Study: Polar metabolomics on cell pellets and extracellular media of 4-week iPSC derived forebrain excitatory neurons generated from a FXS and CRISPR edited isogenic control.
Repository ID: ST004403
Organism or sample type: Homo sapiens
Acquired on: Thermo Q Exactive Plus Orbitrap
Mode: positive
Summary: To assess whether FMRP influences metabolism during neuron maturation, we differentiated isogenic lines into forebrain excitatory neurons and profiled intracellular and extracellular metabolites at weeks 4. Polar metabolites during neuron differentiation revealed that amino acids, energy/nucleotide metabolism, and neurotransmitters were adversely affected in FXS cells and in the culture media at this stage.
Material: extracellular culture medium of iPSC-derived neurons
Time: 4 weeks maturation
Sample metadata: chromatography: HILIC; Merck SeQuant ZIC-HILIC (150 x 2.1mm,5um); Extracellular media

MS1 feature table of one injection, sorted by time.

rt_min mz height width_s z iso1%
3.20 400.014 9.1e4 21 - -
3.20 115.051 7.1e4 108 - -
3.20 152.057 5.2e4 37 - -
3.20 195.113 5.1e4 17 - -
3.20 166.123 4.5e4 25 - -
3.23 843.160 4.5e5 52 1 41
3.23 267.174 4.3e5 56 - -
3.23 164.082 2.5e5 16 - -
3.23 315.112 2.4e5 23 - -
3.23 204.088 2.0e5 60 - -
3.23 633.171 1.9e5 46 - -
3.23 428.275 1.8e5 97 - -
3.23 220.108 9.5e4 24 - -
3.23 453.343 8.3e4 43 - -
3.23 176.118 8.1e4 20 - -
3.23 206.067 7.2e4 58 - -
3.23 156.150 7.2e4 63 - -
3.23 211.181 6.6e4 45 - -
3.23 485.092 6.3e4 16 - -
3.23 212.128 6.0e4 17 - -
3.23 202.144 6.0e4 20 - -
3.23 178.098 5.8e4 90 - -
3.23 154.050 5.0e4 22 - -
3.23 177.066 5.0e4 12 - -
3.23 209.060 3.9e4 9 - -
3.25 190.107 3.0e5 32 - -
3.25 102.092 2.9e5 145 - -
3.25 218.102 2.7e5 23 - -
3.25 123.051 2.4e5 12 - -
3.25 402.212 1.5e5 17 - -
3.25 198.113 1.5e5 52 - -
3.25 643.192 1.4e5 50 - -
3.25 128.107 1.3e5 29 - -
3.25 288.155 1.2e5 27 - -
3.25 74.072 1.0e5 20 - -
3.25 186.124 9.9e4 145 - -
3.25 232.097 8.6e4 17 - -
3.25 228.145 8.0e4 49 - -
3.25 463.110 5.7e4 10 - -
3.25 133.097 5.4e4 37 - -
3.25 133.064 4.8e4 17 - -
3.25 254.175 4.5e4 12 - -
3.27 444.066 2.7e5 17 - -
3.27 97.040 1.9e5 17 - -
3.27 284.197 1.8e5 32 - -
3.27 168.090 1.1e5 16 - -
3.27 218.139 6.5e4 27 - -
3.27 191.180 5.7e4 95 - -
3.27 173.092 5.3e4 16 - -
3.27 258.170 4.8e4 9 - -
3.27 222.149 4.1e4 10 - -
3.30 170.118 2.5e5 36 - -
3.30 174.113 2.3e5 32 - -
3.30 510.136 1.7e5 17 - -
3.30 139.098 1.4e5 26 - -
3.30 120.066 1.1e5 36 - -
3.30 215.158 5.6e4 22 - -
3.32 356.156 1.1e5 20 - -
3.32 399.027 6.4e4 13 - -
3.32 107.086 4.7e4 19 - -
3.32 297.242 3.7e4 14 - -
3.35 139.123 6.5e5 60 - -
3.35 102.055 1.1e5 112 - -
3.35 282.120 8.6e4 17 - -
3.35 369.428 5.6e4 58 - -
3.35 268.104 5.3e4 12 - -
3.35 299.081 4.7e4 12 - -
3.35 212.106 3.5e4 13 - -
3.37 250.093 1.7e5 19 - -
3.37 144.066 1.6e5 46 - -
3.37 188.092 1.4e5 30 - -
3.37 124.112 1.1e5 39 - -
3.37 532.118 4.4e4 6 - -
3.37 200.165 3.9e4 22 - -
3.37 164.107 3.3e4 16 - -
3.39 263.096 6.0e5 17 1 12
3.39 153.066 4.8e5 19 1 7
3.39 95.061 4.8e5 79 - -
3.39 148.097 2.8e5 29 - -
3.39 163.042 5.1e4 10 - -
3.39 116.127 5.0e4 23 - -
3.39 238.180 4.2e4 30 - -
3.39 265.112 4.0e4 14 - -
3.39 208.170 3.3e4 9 - -
3.42 74.061 6.0e5 33 - -
3.42 237.164 4.2e4 13 - -
3.42 219.076 4.1e4 13 - -
3.42 172.112 4.1e4 19 - -
3.42 221.074 4.0e4 22 - -
3.42 159.076 3.9e4 12 - -
3.44 321.167 8.7e4 25 - -
3.44 316.175 7.4e4 23 - -
3.44 187.108 7.1e4 63 - -
3.44 214.108 5.3e4 14 - -
3.44 332.279 3.6e4 13 - -
3.44 149.096 3.1e4 10 - -
3.47 197.103 3.4e5 17 - -
3.47 126.055 2.4e5 148 - -
3.47 149.071 2.4e5 23 - -
3.47 113.091 4.8e4 23 - -
3.47 239.128 4.3e4 23 - -
3.47 532.439 3.6e4 9 - -
3.49 212.033 8.6e4 74 - -
3.49 187.097 6.5e4 19 - -
3.49 309.227 5.7e4 72 - -
3.49 393.297 5.3e4 12 - -
3.51 184.097 1.3e5 30 - -
3.51 261.121 5.1e4 13 - -
3.51 220.083 4.8e4 19 - -
3.51 78.956 3.9e4 14 - -
3.51 259.190 3.8e4 10 - -
3.54 277.199 1.8e5 150 - -
3.54 186.222 5.5e4 82 - -
3.54 130.098 4.8e4 23 - -
3.54 162.076 4.6e4 9 - -
3.54 110.097 4.3e4 13 - -
3.54 96.064 3.2e4 13 - -
3.56 112.076 1.1e5 145 - -
3.56 246.183 5.8e4 7 - -
3.56 99.075 4.6e4 17 - -
3.56 274.910 4.1e4 10 - -
3.56 119.061 3.7e4 9 - -
3.59 143.082 2.4e5 45 - -
3.59 141.077 6.8e4 16 - -
3.59 263.139 5.9e4 35 - -
3.59 93.045 5.6e4 24 - -
3.59 285.181 5.0e4 14 - -
3.59 178.036 4.5e4 20 - -
3.61 121.040 5.9e5 17 - -
3.61 134.081 1.4e5 17 - -
3.61 220.133 1.1e5 37 - -
3.61 156.102 1.1e5 33 - -
3.61 132.121 1.1e5 85 - -
3.61 96.056 7.8e4 33 - -
3.61 343.306 5.3e4 72 - -
3.63 115.123 6.9e5 30 - -
3.63 110.072 6.0e5 25 - -
3.63 106.087 2.4e5 91 - -
3.63 127.123 1.5e5 69 - -
3.63 180.102 7.8e4 88 - -
3.63 161.082 6.6e4 55 - -
3.63 191.093 6.5e4 46 - -
3.63 133.080 5.4e4 29 - -
3.63 133.076 4.6e4 13 - -
3.63 353.207 4.0e4 11 - -
3.66 139.123 6.7e5 32 - -
3.66 139.050 4.3e5 20 - -
3.66 129.102 3.4e5 150 - -
3.66 98.097 3.0e5 85 - -
3.66 182.165 1.8e5 115 - -
3.66 75.056 1.1e5 91 - -
3.66 550.628 7.7e4 62 - -
3.66 225.196 3.6e4 22 - -
3.68 127.087 5.7e5 154 - -
3.68 95.061 5.5e5 10 - -
3.68 124.076 4.9e5 14 - -
3.68 96.081 4.7e5 122 1 11
3.68 111.056 3.6e5 89 - -
3.68 85.077 3.3e5 55 - -
3.68 137.046 2.8e5 9 - -
3.68 271.075 1.8e5 16 - -
3.68 99.092 1.8e5 102 - -
3.68 139.087 1.7e5 107 - -
3.68 347.140 1.7e5 10 - -
3.68 146.027 1.6e5 22 - -
3.68 102.067 1.0e5 62 - -
3.68 153.077 9.3e4 59 - -
3.68 103.087 9.3e4 27 - -
3.68 200.128 8.8e4 56 - -
3.68 158.165 8.8e4 104 - -
3.68 169.134 7.7e4 91 - -
3.68 117.066 6.5e4 95 - -
3.68 197.129 5.9e4 80 - -
3.68 205.108 5.9e4 19 - -
3.68 245.101 5.6e4 27 - -
3.68 560.470 5.2e4 53 - -
3.68 148.116 5.0e4 20 - -
3.68 97.992 4.9e4 16 - -
3.68 87.100 4.5e4 35 - -
3.71 227.122 3.7e5 24 - -
3.71 196.078 3.6e5 14 - -
3.71 171.078 3.6e5 14 - -
3.71 244.154 1.9e5 24 - -
3.71 193.098 1.4e5 17 - -
3.71 148.087 1.3e5 84 - -
3.71 274.055 1.3e5 16 - -
3.71 84.056 8.7e4 69 - -
3.71 150.066 7.5e4 30 - -
3.71 135.067 7.5e4 82 - -
3.71 85.040 7.2e4 46 - -
3.71 167.154 6.2e4 82 - -
3.71 160.901 5.0e4 22 - -
3.71 130.162 4.9e4 7 - -
3.71 429.278 4.7e4 22 - -
3.71 436.342 4.6e4 87 - -
3.73 112.087 6.7e5 90 - -
3.73 220.056 1.3e5 23 - -
3.73 154.061 9.9e4 29 - -
3.73 208.133 9.2e4 75 - -
3.73 168.113 9.2e4 84 - -
3.73 106.065 8.2e4 16 - -
3.73 204.123 8.0e4 42 - -
3.73 108.056 7.3e4 66 - -
3.73 154.123 6.9e4 94 - -
3.73 132.066 5.8e4 36 - -
3.73 245.150 5.6e4 39 - -
3.73 177.077 5.5e4 29 - -
3.73 378.138 5.3e4 16 - -
3.73 116.073 4.3e4 9 - -
3.73 232.181 4.0e4 35 - -
3.75 109.076 2.4e5 110 - -
3.75 130.050 1.2e5 19 - -
3.75 170.154 1.1e5 10 - -
3.75 82.066 8.8e4 124 - -
3.75 195.081 8.4e4 20 - -
3.75 233.150 6.6e4 30 - -
3.75 101.035 6.5e4 82 - -
3.75 180.113 5.8e4 52 - -
3.75 159.157 5.6e4 32 - -
3.75 155.107 5.6e4 78 - -
3.75 111.075 5.0e4 32 - -
3.75 190.144 4.8e4 22 - -
3.75 213.094 4.8e4 17 - -
3.75 223.169 4.5e4 23 - -
3.75 129.055 4.2e4 17 - -
3.78 95.061 6.8e5 6 - -
3.78 137.082 2.5e5 87 - -
3.78 149.082 1.7e5 85 - -
3.78 216.232 1.4e5 121 - -
3.78 134.071 1.3e5 56 - -
3.78 405.199 8.9e4 59 - -
3.78 305.085 7.7e4 24 - -
3.78 189.113 6.3e4 37 - -
3.78 127.062 5.0e4 19 - -
3.78 168.072 4.5e4 9 - -
3.78 71.061 4.5e4 10 - -
3.78 240.142 3.9e4 11 - -
3.78 209.165 3.7e4 13 - -
3.80 136.087 3.3e5 77 - -
3.80 101.071 3.0e5 94 - -
3.80 167.082 2.8e5 19 - -
3.80 122.060 2.3e5 16 - -
3.80 163.098 1.9e5 59 - -
3.80 170.097 1.4e5 36 - -
3.80 123.092 1.1e5 86 - -
3.80 178.072 9.8e4 59 - -
3.80 138.103 9.8e4 59 - -
3.80 186.076 9.7e4 14 - -
3.80 146.154 9.2e4 94 - -
3.80 72.045 7.9e4 82 - -
3.80 165.114 7.5e4 53 - -
3.80 209.103 6.9e4 62 - -
3.80 162.103 6.1e4 52 - -
3.80 142.098 6.1e4 84 - -
3.80 74.080 6.0e4 9 - -
3.80 112.040 5.8e4 97 - -
3.80 136.112 5.2e4 49 - -
3.80 208.108 5.0e4 27 - -
3.80 78.956 4.4e4 46 - -
3.83 125.071 4.2e5 111 - -
3.83 217.118 2.5e5 25 - -
3.83 152.082 2.4e5 51 - -
3.83 138.066 1.8e5 95 - -
3.83 94.066 1.7e5 23 - -
3.83 100.051 1.6e5 81 - -
3.83 377.145 1.4e5 23 - -
3.83 87.056 1.4e5 51 - -
3.83 157.134 1.1e5 111 - -
3.83 129.066 1.0e5 78 - -
3.83 133.105 6.0e4 55 - -
3.83 184.108 5.1e4 42 - -
3.83 254.175 4.9e4 7 - -
3.83 183.113 4.1e4 35 - -
3.83 239.100 3.9e4 13 - -
3.85 122.072 4.7e5 72 1 7
3.85 143.154 3.0e5 35 - -
3.85 125.082 2.2e5 110 - -
3.85 154.098 1.6e5 56 - -
3.85 150.103 1.5e5 24 - -
3.85 416.373 1.5e5 124 - -
3.85 229.155 1.4e5 35 - -
3.85 283.104 9.0e4 23 - -
3.85 177.113 8.8e4 66 - -
3.85 399.127 7.6e4 23 - -
3.85 124.040 6.9e4 100 - -
3.85 256.059 5.4e4 29 - -
3.85 135.117 4.9e4 32 - -
3.85 155.093 4.9e4 7 - -
3.87 312.130 3.3e5 19 - -
3.87 176.092 1.1e5 27 - -
3.87 179.093 9.7e4 62 - -
3.87 228.123 7.4e4 40 - -
3.87 236.164 6.6e4 90 - -
3.87 339.264 6.4e4 78 - -
3.87 286.310 5.2e4 90 - -
3.87 173.092 4.9e4 33 - -
3.87 215.158 4.8e4 14 - -
3.87 195.113 4.7e4 52 - -
3.87 207.124 4.5e4 45 - -
3.90 151.062 2.2e5 19 - -
3.90 232.142 1.0e5 19 - -
3.90 85.029 8.9e4 27 - -
3.90 73.085 8.4e4 117 - -
3.90 232.145 7.0e4 16 - -
3.90 99.075 6.1e4 36 - -
3.90 167.118 4.5e4 19 - -
3.92 141.077 6.7e4 48 - -
3.92 166.975 6.0e4 69 - -
3.95 180.088 1.4e5 19 - -
3.95 233.152 6.5e4 14 - -
3.95 156.991 5.5e4 75 - -
3.95 240.142 5.0e4 42 - -
3.95 376.306 4.1e4 22 - -
3.97 234.134 1.6e5 30 - -
3.97 334.112 1.1e5 17 - -
3.97 286.238 5.1e4 30 - -
3.97 142.061 4.8e4 48 - -
3.97 306.072 4.1e4 20 - -
3.97 252.159 3.6e4 20 - -
3.99 144.928 2.8e5 74 - -
3.99 453.343 5.8e4 41 - -
3.99 393.297 4.9e4 51 - -
3.99 173.081 4.4e4 20 - -
3.99 215.103 4.2e4 28 - -
3.99 170.129 4.1e4 7 - -
3.99 128.090 3.7e4 16 - -
3.99 140.959 3.4e4 13 - -
4.02 253.093 8.4e4 13 - -
4.02 322.910 4.3e4 17 - -
4.02 531.407 4.0e4 13 - -
4.02 205.086 3.6e4 10 - -
4.02 89.060 3.2e4 14 - -
4.04 269.161 7.8e4 25 - -
4.04 259.190 5.1e4 39 - -
4.04 238.180 4.8e4 30 - -
4.04 275.075 4.6e4 10 - -
4.04 230.139 4.5e4 46 - -
4.04 91.095 4.2e4 25 - -
4.07 182.118 4.9e4 39 - -
4.07 191.093 4.4e4 32 - -
4.07 81.070 4.1e4 20 - -
4.07 221.074 3.7e4 38 - -
4.07 87.045 3.7e4 12 - -
4.07 144.077 3.3e4 13 - -
4.09 470.144 4.5e5 6 - -
4.09 168.946 7.6e4 74 - -
4.09 154.990 6.8e4 72 - -
4.09 269.100 6.2e4 67 - -
4.12 234.918 7.9e4 45 - -
4.12 189.123 4.3e4 20 - -
4.12 133.076 4.3e4 19 - -
4.12 214.144 4.0e4 17 - -
4.12 258.243 3.9e4 12 - -
4.12 237.164 3.9e4 7 - -
4.12 209.154 3.8e4 12 - -
4.12 225.196 3.3e4 15 - -
4.14 228.086 1.0e5 15 - -
4.14 150.091 4.2e4 32 - -
4.14 180.045 4.0e4 6 - -
4.14 192.102 4.0e4 9 - -
4.16 274.910 5.1e4 36 - -
4.16 126.078 3.8e4 10 - -
4.19 216.159 8.0e4 20 - -
4.19 200.092 5.2e4 58 - -
4.19 125.038 5.1e4 45 - -
4.19 211.181 4.5e4 38 - -
4.19 159.100 4.0e4 17 - -
4.19 429.278 3.5e4 23 - -
4.19 95.024 3.4e4 15 - -
4.21 98.060 1.3e5 147 - -
4.21 180.138 1.0e5 62 - -
4.21 183.088 8.1e4 29 - -
4.21 239.981 5.0e4 9 - -
4.21 264.144 4.4e4 15 - -
4.21 239.128 4.3e4 38 - -
4.24 134.027 5.8e4 9 - -
4.24 123.117 4.9e4 12 - -
4.24 172.112 4.1e4 23 - -
4.24 532.439 4.1e4 42 - -
4.24 111.044 4.0e4 16 - -
4.26 258.108 2.0e5 16 - -
4.26 200.103 1.9e5 17 - -
4.26 280.090 1.4e5 16 - -
4.26 390.117 5.7e4 25 - -
4.26 244.067 3.6e4 7 - -
4.26 179.118 2.9e4 16 - -
4.29 112.051 6.9e5 19 1 6
4.29 106.053 1.1e5 58 - -
4.29 296.052 5.7e4 69 - -
4.29 200.201 3.5e4 29 - -
4.31 470.144 3.9e5 9 - -
4.31 183.076 3.1e5 16 - -
4.31 132.066 1.4e5 17 - -
4.31 162.113 6.9e4 69 - -
4.31 133.080 6.0e4 43 - -
4.31 89.108 5.9e4 80 - -
4.31 402.126 5.7e4 35 - -
4.31 273.051 4.6e4 16 - -
4.31 238.059 3.6e4 9 - -
4.31 680.480 3.3e4 12 - -
